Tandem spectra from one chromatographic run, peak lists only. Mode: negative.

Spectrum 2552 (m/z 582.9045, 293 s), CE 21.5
50.978 66%; 379.429 78%; 423.777 81%; 522.360 100%; 577.952 84%

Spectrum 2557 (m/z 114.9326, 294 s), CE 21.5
68.994 16%; 97.930 6%; 99.924 64%; 114.933 100%

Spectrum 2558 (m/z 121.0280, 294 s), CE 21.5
52.426 3%; 65.059 3%; 69.825 10%; 69.829 29%; 121.028 100%

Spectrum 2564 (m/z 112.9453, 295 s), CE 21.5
68.994 100%

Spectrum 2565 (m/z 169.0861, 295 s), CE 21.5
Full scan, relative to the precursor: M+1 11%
53.045 4%; 68.960 100%; 125.096 37%; 169.086 11%

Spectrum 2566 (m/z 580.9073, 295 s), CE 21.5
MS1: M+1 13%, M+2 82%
50.054 95%; 114.106 96%; 206.255 100%; 249.906 100%

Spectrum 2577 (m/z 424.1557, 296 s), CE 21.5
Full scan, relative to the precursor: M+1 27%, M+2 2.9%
99.924 65%; 100.932 16%; 115.919 42%; 116.927 4%; 144.922 44%
379.158 100%; 393.137 2%

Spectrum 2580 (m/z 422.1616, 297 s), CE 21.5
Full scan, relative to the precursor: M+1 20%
52.897 13%; 89.096 21%; 97.930 67%; 98.938 29%; 113.925 51%
142.928 50%; 164.067 18%; 377.163 100%

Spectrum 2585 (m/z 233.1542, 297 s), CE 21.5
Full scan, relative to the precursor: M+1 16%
83.049 2%; 109.906 2%; 217.072 1%; 233.154 100%

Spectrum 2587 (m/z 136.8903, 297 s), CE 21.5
70.958 13%; 70.962 8%; 93.033 15%; 93.044 6%; 118.958 3%
136.891 100%

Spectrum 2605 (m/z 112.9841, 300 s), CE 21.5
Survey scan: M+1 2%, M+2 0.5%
68.994 100%; 112.984 11%

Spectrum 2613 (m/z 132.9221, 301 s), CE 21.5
100.932 7%; 115.919 100%; 116.919 4%; 132.922 22%

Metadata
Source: Solanum lycopersicum
Acquired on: Thermo Q Exactive Plus Orbitrap
Preparation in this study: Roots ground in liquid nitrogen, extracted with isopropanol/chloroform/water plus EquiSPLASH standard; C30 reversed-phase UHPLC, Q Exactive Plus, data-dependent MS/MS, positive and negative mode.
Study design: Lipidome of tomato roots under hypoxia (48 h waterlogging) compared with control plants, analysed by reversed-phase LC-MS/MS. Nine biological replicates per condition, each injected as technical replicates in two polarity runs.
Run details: method: C30 reversed phase, negative mode; strain: Moneymaker; extract: isopropanol/chloroform/methanol lipid extraction; treatment: hypoxia (48 h waterlogging); material: roots
Study: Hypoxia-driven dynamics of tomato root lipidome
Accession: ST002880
